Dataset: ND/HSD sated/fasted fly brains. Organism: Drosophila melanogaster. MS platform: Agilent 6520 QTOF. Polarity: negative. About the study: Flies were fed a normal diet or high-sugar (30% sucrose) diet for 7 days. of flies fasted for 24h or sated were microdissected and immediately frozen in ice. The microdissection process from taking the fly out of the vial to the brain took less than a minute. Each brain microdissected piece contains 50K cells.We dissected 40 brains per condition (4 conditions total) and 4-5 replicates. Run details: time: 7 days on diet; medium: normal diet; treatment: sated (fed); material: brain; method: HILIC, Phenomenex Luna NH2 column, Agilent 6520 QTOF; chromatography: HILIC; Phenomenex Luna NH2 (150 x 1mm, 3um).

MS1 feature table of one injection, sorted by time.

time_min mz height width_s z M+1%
2.68 457.233 9.4e2 7 - -
2.68 550.321 9.4e2 7 - -
2.68 280.413 8.9e2 9 - -
2.68 469.234 8.7e2 4 - -
2.68 617.331 8.2e2 5 - -
2.70 528.290 3.0e3 6 - -
2.70 478.293 3.0e3 6 1 29
2.70 588.298 2.6e3 6 1 48
2.70 455.217 1.2e3 7 - -
2.70 429.204 8.9e2 6 - -
2.72 373.113 2.2e3 9 - -
2.73 349.068 3.2e3 6 - -
2.73 248.972 2.1e3 12 - -
2.73 336.328 1.1e3 8 - -
2.73 351.067 1.1e3 5 - -
2.73 346.177 1.1e3 4 - -
2.75 192.066 2.5e3 11 - -
2.77 270.878 1.0e3 9 - -
2.85 277.216 3.3e3 6 - -
2.85 281.255 3.0e3 6 - -
2.85 772.580 2.5e3 5 1 41
2.85 283.263 2.3e3 10 1 19
2.85 810.533 1.1e3 10 1 46
2.87 676.524 1.6e3 6 1 39
2.87 826.520 1.2e3 9 - -
2.88 674.508 1.7e3 6 1 42
2.88 798.493 9.7e2 10 1 48
2.90 662.475 1.6e3 5 1 32
2.90 253.215 1.1e3 5 - -
2.90 824.512 8.4e2 11 - -
2.95 800.491 8.4e2 15 1 58
2.98 580.340 3.3e3 8 1 43
2.98 695.311 1.5e3 15 - -
3.00 98.952 8.8e2 31 - -
3.00 635.411 8.8e2 7 - -
3.02 473.305 1.8e3 8 - -
3.02 691.978 1.2e3 9 - -
3.03 281.265 2.6e3 18 - -
3.03 156.947 1.1e3 23 - -
3.07 583.366 3.4e3 8 1 31
